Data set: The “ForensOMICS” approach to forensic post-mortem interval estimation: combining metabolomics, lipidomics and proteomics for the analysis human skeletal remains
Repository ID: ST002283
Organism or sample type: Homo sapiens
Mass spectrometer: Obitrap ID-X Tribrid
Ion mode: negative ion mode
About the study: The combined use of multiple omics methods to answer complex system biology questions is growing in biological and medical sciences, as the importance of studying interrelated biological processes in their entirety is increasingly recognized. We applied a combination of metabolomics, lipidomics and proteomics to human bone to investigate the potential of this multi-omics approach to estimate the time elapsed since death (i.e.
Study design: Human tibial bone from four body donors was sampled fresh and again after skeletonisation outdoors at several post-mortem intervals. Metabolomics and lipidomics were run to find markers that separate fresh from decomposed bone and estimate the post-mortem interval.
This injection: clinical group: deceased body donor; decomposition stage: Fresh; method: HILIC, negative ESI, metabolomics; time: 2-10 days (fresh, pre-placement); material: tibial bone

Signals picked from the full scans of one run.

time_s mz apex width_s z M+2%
174 447.062 4.1e4 11 - -
175 700.464 2.3e5 11 - -
175 360.266 1.5e5 6 1 31
175 644.399 1.1e5 5 - -
175 698.448 1.0e5 20 - -
175 587.389 9.0e4 8 - -
175 576.373 8.4e4 9 - -
175 571.383 6.7e4 8 - -
175 586.357 6.0e4 14 - -
175 633.341 5.9e4 52 - -
175 800.470 5.1e4 5 - -
175 509.329 4.4e4 3 - -
176 1052.690 6.5e4 14 - -
176 602.391 8.5e4 18 - -
176 549.354 5.6e4 8 - -
176 514.381 4.2e4 5 - -
176 750.518 3.9e4 11 - -
177 799.465 6.8e4 6 - -
177 740.459 5.8e4 17 - -
177 588.372 3.9e4 5 - -
178 797.449 5.1e4 7 1 -
178 603.392 4.7e4 3 - -
178 387.201 4.1e4 5 - -
178 825.479 7.9e4 8 1 -
180 645.128 9.9e4 5 1 58
180 552.365 7.2e4 6 1 -
180 821.449 5.3e4 14 1 -
180 672.147 5.3e4 5 1 -
180 441.357 4.1e4 13 - -
180 795.433 4.1e4 9 - -
180 586.402 6.8e4 10 - -
182 585.399 1.8e5 12 - -
183 823.463 6.0e4 12 - -
183 761.518 5.2e4 16 1 -
183 587.413 3.9e4 8 - -
183 611.414 5.8e4 13 - -
183 582.375 4.6e4 5 - -
183 375.273 4.1e4 8 - -
183 537.378 4.0e4 10 - -
184 583.382 7.2e4 10 1 -
184 764.537 6.1e4 17 - -
184 464.313 2.2e5 6 1 -
184 368.290 6.0e4 6 - -
184 445.083 5.0e4 6 1 -
184 866.641 4.6e4 11 - -
185 609.398 9.1e4 10 1 -
185 553.409 7.2e4 8 - -
185 673.487 4.7e4 13 1 -
185 792.568 1.5e5 13 - -
185 837.569 5.6e4 19 - -
186 865.637 9.1e4 9 - -
186 626.389 5.9e4 11 - -
187 391.260 1.0e5 9 - -
187 719.562 6.3e4 3 1 -
187 401.289 1.0e5 7 1 -
187 416.282 9.0e4 30 - -
187 805.173 5.8e4 6 1 68
187 699.502 4.3e4 7 1 -
187 655.420 4.2e4 5 - -
188 881.170 5.5e4 5 1 75
188 452.372 3.9e4 5 - -
188 369.299 8.0e4 6 - -
188 493.334 5.8e4 5 - -
189 789.549 1.3e5 26 - -
189 517.373 5.7e4 6 - -
189 459.345 4.3e4 11 - -
189 977.596 4.2e4 6 1 -
190 385.294 5.9e4 6 - -
191 873.606 1.7e5 16 1 -
191 856.612 6.4e4 8 - -
191 847.590 1.8e5 36 - -
191 719.508 7.7e4 15 1 -
191 790.553 6.4e4 28 - -
191 919.607 4.3e4 16 - -
191 560.382 4.2e4 9 - -
192 781.580 1.6e5 15 1 -
192 827.586 1.1e5 8 - -
192 772.374 7.6e4 16 1 -
192 537.320 7.6e4 7 1 -
192 530.368 6.3e4 26 - -
192 882.631 5.4e4 5 - -
192 533.364 5.3e4 11 1 -
192 939.636 4.7e4 11 - -
192 831.596 2.0e5 42 - -
192 815.565 1.0e5 14 - -
192 543.388 1.0e5 6 1 -
192 997.713 8.0e4 10 1 -
192 858.614 7.5e4 18 - -
192 861.567 4.4e4 29 - -
193 445.258 1.0e5 23 1 -
193 745.520 6.1e4 19 - -
193 511.362 5.5e4 8 - -
193 830.582 4.2e4 17 - -
194 579.425 3.9e4 5 - -
194 726.385 4.8e4 23 - -
194 481.351 4.6e4 6 - -
195 442.352 9.1e4 5 - -
195 521.325 4.9e4 8 1 -
195 465.357 4.9e4 11 - -
195 663.446 3.9e4 10 - -
